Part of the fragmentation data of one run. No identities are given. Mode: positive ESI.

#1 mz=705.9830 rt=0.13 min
ms2 <- data.frame(peak_mz = c(705.980, 646.009, 645.006, 644.012, 602.026, 582.010),
  RelativeIntensity = c(290, 45, 118, 999, 208, 125))

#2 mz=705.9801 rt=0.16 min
ms2 <- data.frame(peak_mz = c(705.983, 685.974, 646.005, 645.007, 644.009, 603.021, 602.023),
  RelativeIntensity = c(344, 45, 44, 57, 999, 39, 141))

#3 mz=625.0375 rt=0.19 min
ms2 <- data.frame(peak_mz = c(623.032, 622.028, 558.016, 540.006, 477.989, 475.995, 455.988, 393.970),
  RelativeIntensity = c(180, 999, 38, 113, 48, 26, 22, 26))

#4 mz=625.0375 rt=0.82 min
ms2 <- data.frame(peak_mz = c(623.032, 622.029, 558.016, 540.006, 477.991, 475.994, 393.969),
  RelativeIntensity = c(173, 999, 37, 111, 43, 27, 21))

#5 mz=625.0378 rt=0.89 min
ms2 <- data.frame(peak_mz = c(623.032, 622.029, 558.017, 540.006, 477.990, 475.994, 455.989, 393.972),
  RelativeIntensity = c(180, 999, 40, 116, 43, 31, 24, 24))

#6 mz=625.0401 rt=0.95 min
ms2 <- data.frame(peak_mz = c(623.031, 622.029, 558.018, 540.006, 477.989, 475.994, 393.971),
  RelativeIntensity = c(173, 999, 33, 100, 38, 25, 23))

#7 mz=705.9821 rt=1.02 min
ms2 <- data.frame(peak_mz = c(705.987, 685.972, 646.004, 645.009, 644.012, 603.031, 602.021),
  RelativeIntensity = c(460, 76, 74, 165, 999, 89, 176))

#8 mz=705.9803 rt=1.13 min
ms2 <- data.frame(peak_mz = c(705.987, 685.964, 645.007, 644.009, 602.022),
  RelativeIntensity = c(353, 54, 170, 999, 90))

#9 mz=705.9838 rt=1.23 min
ms2 <- data.frame(peak_mz = c(705.981, 645.014, 644.011, 602.022, 84.961),
  RelativeIntensity = c(324, 52, 999, 171, 49))

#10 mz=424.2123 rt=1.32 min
ms2 <- data.frame(peak_mz = c(329.138, 312.131, 311.128, 301.145, 283.133, 265.123, 235.068, 234.065, 217.057, 216.054, 206.069, 199.047, 198.044, 188.060, 170.049, 152.038, 84.961),
  RelativeIntensity = c(90, 38, 247, 28, 49, 30, 44, 372, 85, 999, 21, 86, 950, 47, 67, 43, 25))

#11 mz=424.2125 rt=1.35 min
ms2 <- data.frame(peak_mz = c(329.138, 312.131, 311.128, 301.144, 283.132, 265.123, 235.069, 234.065, 217.058, 216.054, 199.048, 198.044, 188.060, 170.050, 152.038, 84.961),
  RelativeIntensity = c(121, 39, 301, 51, 65, 55, 28, 318, 69, 999, 73, 917, 35, 49, 28, 41))

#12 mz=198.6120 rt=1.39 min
ms2 <- data.frame(peak_mz = c(192.055, 188.059, 171.053, 170.049, 160.080, 152.039, 151.075, 142.071, 142.017, 133.065, 96.083, 84.960, 81.058),
  RelativeIntensity = c(46, 603, 69, 999, 227, 581, 250, 76, 58, 89, 99, 561, 58))

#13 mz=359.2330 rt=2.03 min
ms2 <- data.frame(peak_mz = c(329.135, 311.126, 302.147, 301.141, 283.134, 266.125, 265.123, 250.159, 249.158, 246.149, 237.144, 202.104, 100.112),
  RelativeIntensity = c(33, 34, 29, 93, 128, 29, 147, 70, 999, 396, 85, 27, 20))

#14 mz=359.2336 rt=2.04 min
ms2 <- data.frame(peak_mz = c(329.139, 311.127, 302.147, 301.144, 284.132, 283.136, 266.129, 265.122, 250.159, 249.158, 247.146, 246.149, 237.143, 228.134, 211.108, 209.162, 202.104, 100.114),
  RelativeIntensity = c(39, 37, 30, 154, 23, 195, 24, 171, 88, 999, 27, 605, 184, 31, 43, 60, 26, 28))

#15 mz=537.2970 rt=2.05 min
ms2 <- data.frame(peak_mz = c(492.295, 491.292, 330.141, 329.138, 312.133, 311.129, 302.146, 301.143, 284.140, 283.131, 266.129, 265.125, 249.157),
  RelativeIntensity = c(89, 159, 119, 567, 236, 999, 25, 172, 23, 129, 31, 155, 97))

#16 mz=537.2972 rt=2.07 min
ms2 <- data.frame(peak_mz = c(492.290, 491.290, 331.149, 330.142, 329.138, 313.130, 312.133, 311.128, 301.145, 293.114, 284.140, 283.133, 265.122, 250.161, 249.156),
  RelativeIntensity = c(43, 158, 27, 73, 497, 26, 149, 999, 118, 27, 36, 160, 117, 26, 83))

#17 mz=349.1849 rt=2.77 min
ms2 <- data.frame(peak_mz = c(349.184, 172.041),
  RelativeIntensity = c(999, 42))

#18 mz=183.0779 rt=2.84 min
ms2 <- data.frame(peak_mz = c(181.037, 163.028, 161.065, 161.012, 148.055, 145.017, 143.001, 139.052, 138.130, 126.044, 124.993, 119.003, 117.038, 112.995, 104.030, 100.991, 98.974, 82.980),
  RelativeIntensity = c(130, 691, 187, 77, 63, 956, 222, 332, 64, 186, 105, 106, 143, 71, 99, 999, 96, 91))

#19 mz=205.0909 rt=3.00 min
ms2 <- data.frame(peak_mz = c(189.043, 187.028, 183.079, 181.037, 163.028, 161.065, 161.010, 148.055, 145.017, 143.003, 139.052, 137.011, 126.044, 124.992, 119.001, 117.038, 104.031, 100.992),
  RelativeIntensity = c(579, 86, 172, 128, 478, 411, 74, 60, 999, 111, 440, 46, 190, 57, 158, 121, 44, 447))

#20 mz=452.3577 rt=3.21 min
ms2 <- data.frame(peak_mz = c(452.360, 393.208, 227.176, 209.163, 114.091, 96.083),
  RelativeIntensity = c(999, 39, 90, 67, 110, 78))

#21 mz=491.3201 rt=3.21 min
ms2 <- data.frame(peak_mz = c(491.321, 463.332, 379.276),
  RelativeIntensity = c(999, 61, 47))

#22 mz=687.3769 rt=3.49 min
ms2 <- data.frame(peak_mz = c(687.519, 687.378),
  RelativeIntensity = c(8, 999))

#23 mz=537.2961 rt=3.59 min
ms2 <- data.frame(peak_mz = c(537.290, 493.295, 492.292, 491.290, 491.228, 476.325, 473.275, 407.233),
  RelativeIntensity = c(102, 47, 293, 999, 25, 37, 37, 70))

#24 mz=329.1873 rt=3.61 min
ms2 <- data.frame(peak_mz = c(280.945, 259.116, 177.113, 151.005, 133.087, 89.059),
  RelativeIntensity = c(100, 131, 450, 122, 463, 999))

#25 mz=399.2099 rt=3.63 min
ms2 <- data.frame(peak_mz = c(399.210, 396.705, 396.197, 393.211, 233.075, 89.061),
  RelativeIntensity = c(999, 453, 128, 138, 150, 120))

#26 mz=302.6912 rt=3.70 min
ms2 <- data.frame(peak_mz = c(302.691, 294.186, 293.685, 290.120, 285.178, 276.172, 267.168, 265.126, 262.168, 254.169, 246.149, 237.143, 228.139, 224.155, 219.135, 202.107, 198.116, 96.082),
  RelativeIntensity = c(999, 146, 621, 74, 96, 91, 105, 98, 139, 85, 115, 497, 248, 73, 67, 81, 69, 150))

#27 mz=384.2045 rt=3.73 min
ms2 <- data.frame(peak_mz = c(384.204, 382.199, 381.698, 277.097, 251.090, 234.073, 233.071, 207.053, 196.088, 189.042, 177.113, 174.069, 144.076, 139.085, 133.085, 89.060, 87.043),
  RelativeIntensity = c(999, 16, 70, 33, 21, 30, 36, 26, 18, 33, 65, 14, 26, 15, 65, 58, 15))

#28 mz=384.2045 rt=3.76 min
ms2 <- data.frame(peak_mz = c(384.205, 381.690, 359.678, 114.095),
  RelativeIntensity = c(999, 165, 163, 155))

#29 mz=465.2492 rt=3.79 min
ms2 <- data.frame(peak_mz = c(465.249, 463.328, 463.243, 462.740, 462.241, 449.236, 437.239, 418.211, 405.208, 361.178, 349.182, 305.154, 277.094, 261.129, 183.079, 136.077, 89.060),
  RelativeIntensity = c(999, 214, 26, 122, 180, 16, 22, 18, 15, 31, 38, 16, 40, 35, 24, 15, 46))

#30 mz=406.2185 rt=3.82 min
ms2 <- data.frame(peak_mz = c(406.217, 405.248),
  RelativeIntensity = c(999, 129))

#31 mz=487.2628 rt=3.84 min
ms2 <- data.frame(peak_mz = c(487.262, 485.754, 485.250, 484.754, 484.252, 481.262, 462.739, 449.235, 437.240, 428.226, 405.214, 361.190, 349.186, 305.154, 261.133, 231.122, 133.084, 89.059),
  RelativeIntensity = c(999, 20, 43, 71, 124, 24, 16, 28, 52, 22, 17, 19, 23, 32, 24, 17, 34, 41))

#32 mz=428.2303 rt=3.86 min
ms2 <- data.frame(peak_mz = c(428.229, 426.218, 425.723, 133.085, 89.059),
  RelativeIntensity = c(999, 29, 78, 68, 26))

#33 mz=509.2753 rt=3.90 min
ms2 <- data.frame(peak_mz = c(509.275, 507.269, 506.774, 506.267, 481.263, 437.235, 409.210, 393.208, 287.053, 233.071, 133.088, 131.069, 89.060),
  RelativeIntensity = c(999, 20, 63, 89, 26, 39, 19, 33, 20, 19, 26, 18, 20))

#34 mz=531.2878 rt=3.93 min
ms2 <- data.frame(peak_mz = c(531.288, 529.781, 529.287, 528.782, 528.279, 525.294, 493.256, 482.262, 481.262, 437.238, 403.186, 393.208, 359.255, 349.183, 305.157, 217.104, 147.101, 89.062),
  RelativeIntensity = c(999, 16, 33, 51, 99, 15, 15, 14, 24, 30, 10, 18, 13, 15, 12, 11, 13, 16))

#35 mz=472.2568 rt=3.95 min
ms2 <- data.frame(peak_mz = c(472.257, 469.747, 469.252, 447.236, 221.138, 177.113, 144.078, 133.087, 114.091, 89.062),
  RelativeIntensity = c(999, 58, 36, 17, 21, 29, 26, 36, 20, 27))

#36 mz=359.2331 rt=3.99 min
ms2 <- data.frame(peak_mz = c(359.234, 351.225, 350.731, 350.228, 341.724, 341.227, 332.719, 332.216, 323.712, 323.212, 309.201, 279.175, 269.181, 260.169, 259.142, 246.152, 237.144, 166.163),
  RelativeIntensity = c(999, 42, 269, 725, 215, 262, 102, 186, 49, 55, 36, 37, 38, 35, 37, 31, 144, 50))

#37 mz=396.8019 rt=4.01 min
ms2 <- data.frame(peak_mz = c(341.247, 340.261, 339.278, 323.248, 322.250, 321.265, 228.159, 227.177, 226.192, 210.170, 209.166, 115.095, 114.092, 113.108, 96.082),
  RelativeIntensity = c(64, 33, 53, 44, 119, 23, 177, 117, 122, 37, 261, 77, 999, 90, 91))

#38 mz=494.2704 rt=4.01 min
ms2 <- data.frame(peak_mz = c(494.270, 491.763, 133.087),
  RelativeIntensity = c(999, 53, 28))

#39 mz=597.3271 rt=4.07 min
ms2 <- data.frame(peak_mz = c(597.326, 451.227),
  RelativeIntensity = c(999, 48))

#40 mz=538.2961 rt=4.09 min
ms2 <- data.frame(peak_mz = c(538.296, 535.782, 535.282, 308.972),
  RelativeIntensity = c(999, 57, 79, 86))

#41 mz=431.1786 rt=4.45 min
ms2 <- data.frame(peak_mz = c(431.178, 425.160, 375.117, 288.066, 287.063, 185.115, 124.937),
  RelativeIntensity = c(999, 8, 5, 12, 129, 44, 148))

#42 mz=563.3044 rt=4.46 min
ms2 <- data.frame(peak_mz = c(563.303, 493.153, 467.150, 432.185, 431.180, 426.165, 425.163, 321.035),
  RelativeIntensity = c(999, 55, 82, 23, 211, 36, 97, 19))

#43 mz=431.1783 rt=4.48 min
ms2 <- data.frame(peak_mz = c(431.178, 288.068, 287.064, 186.119, 185.115, 142.948, 124.937),
  RelativeIntensity = c(999, 12, 129, 6, 48, 7, 143))

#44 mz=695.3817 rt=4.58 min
ms2 <- data.frame(peak_mz = c(695.383, 693.368),
  RelativeIntensity = c(999, 16))

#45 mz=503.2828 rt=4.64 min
ms2 <- data.frame(peak_mz = c(503.282, 500.280),
  RelativeIntensity = c(999, 64))

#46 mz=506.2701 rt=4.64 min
ms2 <- data.frame(peak_mz = c(506.269, 504.284, 503.283, 375.203, 349.183, 299.059, 281.046),
  RelativeIntensity = c(304, 443, 999, 60, 52, 91, 85))

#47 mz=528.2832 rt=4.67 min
ms2 <- data.frame(peak_mz = c(528.282, 525.236, 259.155, 230.144, 229.144, 215.128),
  RelativeIntensity = c(816, 189, 159, 193, 999, 291))

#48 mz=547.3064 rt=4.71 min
ms2 <- data.frame(peak_mz = c(547.309, 220.932, 121.076),
  RelativeIntensity = c(999, 46, 70))

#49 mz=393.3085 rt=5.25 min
ms2 <- data.frame(peak_mz = c(393.311, 376.306, 375.300, 357.288, 305.224, 283.279, 268.252, 267.253, 266.248, 179.144, 161.131, 149.134, 147.119, 127.089),
  RelativeIntensity = c(820, 149, 776, 63, 44, 88, 53, 148, 999, 90, 56, 106, 52, 46))

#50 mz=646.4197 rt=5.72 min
ms2 <- data.frame(peak_mz = c(646.419, 644.396, 644.013, 643.404, 323.257),
  RelativeIntensity = c(999, 81, 135, 162, 105))

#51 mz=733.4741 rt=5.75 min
ms2 <- data.frame(peak_mz = c(733.473, 731.446, 323.258),
  RelativeIntensity = c(999, 86, 33))

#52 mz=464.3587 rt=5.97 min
ms2 <- data.frame(peak_mz = c(409.288, 261.135, 259.115, 217.108, 216.862, 215.089, 195.125, 142.941, 135.118),
  RelativeIntensity = c(76, 84, 490, 300, 55, 999, 62, 65, 247))

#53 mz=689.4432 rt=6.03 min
ms2 <- data.frame(peak_mz = c(689.442, 687.432, 303.140),
  RelativeIntensity = c(999, 446, 46))

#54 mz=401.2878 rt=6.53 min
ms2 <- data.frame(peak_mz = c(401.287, 298.302, 297.299, 296.296, 239.237, 95.086),
  RelativeIntensity = c(999, 30, 140, 730, 24, 24))

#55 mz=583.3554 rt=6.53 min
ms2 <- data.frame(peak_mz = c(583.357, 307.259),
  RelativeIntensity = c(999, 64))

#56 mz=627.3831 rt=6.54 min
ms2 <- data.frame(peak_mz = c(627.381, 625.031, 624.034, 561.846, 560.017, 542.020, 540.031, 480.000, 457.987, 354.026, 307.263),
  RelativeIntensity = c(999, 114, 729, 34, 42, 42, 34, 55, 44, 36, 73))

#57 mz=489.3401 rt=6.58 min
ms2 <- data.frame(peak_mz = c(489.340, 487.373, 419.181, 371.159, 265.081, 185.116, 140.071, 90.975),
  RelativeIntensity = c(999, 41, 62, 61, 198, 88, 50, 67))

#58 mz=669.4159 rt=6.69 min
ms2 <- data.frame(peak_mz = c(669.420, 623.022, 622.027, 128.955),
  RelativeIntensity = c(999, 23, 37, 24))

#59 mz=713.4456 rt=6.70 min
ms2 <- data.frame(peak_mz = c(713.446, 158.967),
  RelativeIntensity = c(999, 36))

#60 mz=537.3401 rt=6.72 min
ms2 <- data.frame(peak_mz = c(537.340, 371.164, 343.217, 200.954, 194.936),
  RelativeIntensity = c(999, 68, 55, 80, 52))

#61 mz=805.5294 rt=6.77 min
ms2 <- data.frame(peak_mz = c(805.529, 803.517),
  RelativeIntensity = c(999, 8))

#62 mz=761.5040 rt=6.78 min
ms2 <- data.frame(peak_mz = c(761.502, 647.393, 307.269, 226.949, 158.965, 140.069),
  RelativeIntensity = c(999, 5, 5, 14, 6, 11))

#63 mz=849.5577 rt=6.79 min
ms2 <- data.frame(peak_mz = c(849.556, 216.924, 133.087),
  RelativeIntensity = c(999, 23, 20))

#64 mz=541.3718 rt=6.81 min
ms2 <- data.frame(peak_mz = c(541.372, 539.352, 538.340, 427.269, 218.923, 200.951),
  RelativeIntensity = c(999, 17, 14, 28, 13, 23))

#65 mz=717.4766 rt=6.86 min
ms2 <- data.frame(peak_mz = c(717.475, 714.448),
  RelativeIntensity = c(999, 51))

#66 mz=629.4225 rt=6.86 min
ms2 <- data.frame(peak_mz = c(629.423, 627.407, 563.847, 563.330, 307.264, 227.200, 132.987),
  RelativeIntensity = c(999, 23, 20, 24, 19, 22, 22))

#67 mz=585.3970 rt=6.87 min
ms2 <- data.frame(peak_mz = c(585.396, 583.366, 558.014, 227.202, 128.954),
  RelativeIntensity = c(999, 22, 46, 55, 24))

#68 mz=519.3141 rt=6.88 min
ms2 <- data.frame(peak_mz = c(519.314, 228.203, 227.201, 177.117, 133.089),
  RelativeIntensity = c(999, 17, 140, 9, 15))

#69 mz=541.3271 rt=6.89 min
ms2 <- data.frame(peak_mz = c(541.327, 475.791, 475.283, 227.204),
  RelativeIntensity = c(999, 34, 49, 46))

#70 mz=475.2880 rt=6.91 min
ms2 <- data.frame(peak_mz = c(475.288, 473.343, 409.248, 233.064, 228.210, 227.201),
  RelativeIntensity = c(999, 32, 14, 16, 44, 147))

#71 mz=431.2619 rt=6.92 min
ms2 <- data.frame(peak_mz = c(431.261, 429.750, 429.313, 428.754, 428.251, 295.109, 233.069, 228.202, 227.201, 218.101, 196.088, 174.069, 133.086, 89.060, 73.031),
  RelativeIntensity = c(999, 17, 87, 48, 23, 18, 21, 50, 530, 24, 43, 24, 39, 24, 19))

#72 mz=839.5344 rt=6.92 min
ms2 <- data.frame(peak_mz = c(839.534, 707.458),
  RelativeIntensity = c(999, 10))

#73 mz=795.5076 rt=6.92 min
ms2 <- data.frame(peak_mz = c(795.508),
  RelativeIntensity = c(999))

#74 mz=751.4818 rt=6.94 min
ms2 <- data.frame(peak_mz = c(751.482),
  RelativeIntensity = c(999))

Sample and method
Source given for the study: Marine Sediment
Mass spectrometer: impact
This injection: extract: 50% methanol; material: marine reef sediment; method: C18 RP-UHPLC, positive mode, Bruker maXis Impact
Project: SEED Sediment Samples Dec 2018
Accession: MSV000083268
